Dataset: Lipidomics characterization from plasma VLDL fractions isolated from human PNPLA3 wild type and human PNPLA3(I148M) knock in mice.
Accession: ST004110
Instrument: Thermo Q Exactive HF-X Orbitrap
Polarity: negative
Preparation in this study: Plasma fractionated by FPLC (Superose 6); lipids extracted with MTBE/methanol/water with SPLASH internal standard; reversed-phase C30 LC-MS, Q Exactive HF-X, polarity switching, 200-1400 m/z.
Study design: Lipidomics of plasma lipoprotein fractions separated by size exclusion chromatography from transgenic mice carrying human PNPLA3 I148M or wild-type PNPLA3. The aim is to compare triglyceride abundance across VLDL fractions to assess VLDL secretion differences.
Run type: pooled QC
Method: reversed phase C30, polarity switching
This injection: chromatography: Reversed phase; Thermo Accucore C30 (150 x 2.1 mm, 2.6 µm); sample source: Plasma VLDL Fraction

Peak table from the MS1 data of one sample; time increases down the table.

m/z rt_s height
735.7253 1366 3.1e5
726.6461 1366 2.9e5
763.7561 1366 2.6e5
637.6160 1366 2.5e5
789.8086 1366 2.0e5
482.4666 1366 1.9e5
218.0779 1366 1.6e5
314.9528 1366 1.5e5
468.8974 1366 1.4e5
489.9302 1366 1.2e5
943.9806 1366 1.1e5
315.1426 1366 1.1e5
255.1100 1366 1.0e5
219.8785 1366 9.7e4
343.1240 1366 3.8e5
396.8914 1366 2.3e5
719.7297 1366 2.3e5
624.6030 1366 1.9e5
761.7771 1366 1.7e5
321.9441 1366 1.6e5
859.8866 1366 1.4e5
332.9225 1366 1.3e5
280.9667 1366 1.3e5
525.4904 1366 1.3e5
427.1565 1366 1.2e5
1007.9963 1366 1.2e5
371.1687 1366 1.1e5
875.8809 1366 1.1e5
369.3375 1366 1.1e5
394.0104 1366 9.9e4
239.0735 1366 9.9e4
247.7934 1366 9.2e4
1027.8679 1367 3.3e5
333.9384 1367 2.7e5
310.9313 1367 2.5e5
443.1514 1367 2.5e5
346.9976 1367 2.1e5
791.7872 1367 2.1e5
300.0817 1367 1.9e5
301.0770 1367 1.8e5
288.1400 1367 1.6e5
721.7101 1367 1.5e5
400.1092 1367 1.5e5
365.1351 1367 1.5e5
327.0925 1367 1.4e5
341.1082 1367 1.3e5
469.4270 1367 1.3e5
222.8783 1367 1.3e5
846.8749 1367 1.2e5
737.5821 1367 1.2e5
272.9439 1367 1.0e5
375.1522 1367 1.0e5
1069.9423 1367 9.9e4
384.9210 1367 9.9e4
240.9290 1367 9.7e4
280.0827 1367 9.2e4
238.9316 1367 3.8e5
747.6180 1367 3.7e5
330.1123 1367 3.7e5
264.9344 1367 2.6e5
397.3689 1367 2.3e5
367.1350 1367 2.2e5
652.6343 1367 2.1e5
692.7018 1367 1.9e5
243.9535 1367 1.9e5
454.4355 1367 1.9e5
402.9852 1367 1.9e5
775.7929 1367 1.8e5
371.9017 1367 1.7e5
386.1297 1367 1.5e5
469.9135 1367 1.4e5
710.6495 1367 1.4e5
267.0103 1367 1.4e5
497.4588 1367 1.4e5
246.9774 1367 1.3e5
208.0493 1367 1.3e5
280.8989 1367 1.2e5
439.8893 1367 1.2e5
247.9799 1367 1.2e5
427.1064 1367 1.0e5
1000.0442 1367 9.5e4
407.1457 1367 9.5e4
372.1134 1368 4.0e5
442.8946 1368 3.6e5
567.5374 1368 3.3e5
425.4005 1368 3.0e5
399.9601 1368 2.5e5
665.6477 1368 2.4e5
733.7457 1368 2.1e5
367.9070 1368 2.1e5
693.6774 1368 2.0e5
747.7613 1368 2.0e5
204.9701 1368 1.9e5
510.4979 1368 1.9e5
421.9424 1368 1.8e5
553.5221 1368 1.8e5
581.5539 1368 1.8e5
253.0889 1368 1.7e5
446.9061 1368 1.7e5
831.8555 1368 1.7e5
244.9013 1368 1.6e5
314.1088 1368 1.5e5
400.9098 1368 1.3e5
790.8117 1368 1.3e5
1098.9767 1368 1.2e5
343.9259 1368 1.2e5
736.5856 1368 1.2e5
342.0536 1368 1.2e5
385.1348 1368 1.2e5
610.5883 1368 1.2e5
1011.8722 1368 1.1e5
536.8850 1368 1.1e5
935.9392 1368 1.1e5
294.0976 1368 1.1e5
727.6011 1368 1.1e5
992.0012 1368 1.1e5
364.8788 1368 1.1e5
253.9562 1368 1.0e5
430.9263 1368 1.0e5
507.8767 1368 1.0e5
715.6133 1368 9.8e4
298.8873 1368 9.3e4
860.8892 1368 9.2e4
761.6068 1368 9.0e4
374.9072 1368 3.7e5
244.0556 1368 3.4e5
369.1030 1368 3.2e5
355.0873 1368 2.9e5
212.9877 1368 2.4e5
301.1155 1368 2.2e5
414.1247 1368 2.2e5
378.9187 1368 2.2e5
334.9978 1368 2.0e5
226.9632 1368 2.0e5
702.5885 1368 1.9e5
455.1517 1368 1.7e5
540.5090 1368 1.7e5
762.7800 1368 1.5e5
535.9354 1368 1.5e5
1020.0340 1368 1.4e5
435.8944 1368 1.4e5
265.9506 1368 1.3e5
457.9192 1368 1.2e5
457.1671 1368 1.1e5
297.0815 1368 1.1e5
986.0286 1368 1.0e5
375.1644 1368 1.0e5
301.5250 1368 1.0e5
444.8920 1368 9.9e4
506.8724 1368 9.6e4
341.1584 1368 9.5e4
1127.0079 1368 9.3e4
439.4159 1369 4.0e5
317.0823 1369 3.3e5
344.0910 1369 2.0e5
817.8397 1369 1.7e5
594.5922 1369 1.7e5
225.1184 1369 1.6e5
401.9259 1369 1.6e5
296.8906 1369 1.6e5
362.9404 1369 1.5e5
295.9516 1369 1.5e5
887.9186 1369 1.4e5
470.9728 1369 1.4e5
888.9215 1369 1.3e5
720.7335 1369 1.3e5
873.9025 1369 1.3e5
293.1026 1369 1.2e5
1014.0612 1369 1.1e5
514.8939 1369 1.0e5
485.1616 1369 9.2e4
428.1018 1369 2.2e5
708.6972 1369 2.1e5
384.0836 1369 1.8e5
308.9163 1369 1.7e5
845.8710 1369 1.6e5
901.9346 1369 1.5e5
581.5333 1369 1.5e5
972.0123 1369 1.3e5
389.0782 1369 1.0e5
371.0820 1369 9.9e4
1154.0363 1369 9.2e4
804.8266 1369 9.2e4
383.1185 1369 9.1e4
847.8496 1369 1.7e5
915.9500 1369 1.3e5
876.8848 1369 1.2e5
744.5993 1369 9.9e4
239.1293 1369 9.6e4
1028.8702 1370 2.4e5
230.0976 1370 1.7e5
562.9436 1370 1.1e5
1097.9736 1370 1.3e5
609.5859 1370 1.3e5
412.3882 1371 1.1e5
262.1237 1371 1.0e5
229.0374 1371 9.0e4
821.7966 1372 1.1e5
860.5919 1372 9.9e4
466.9447 1372 1.1e5
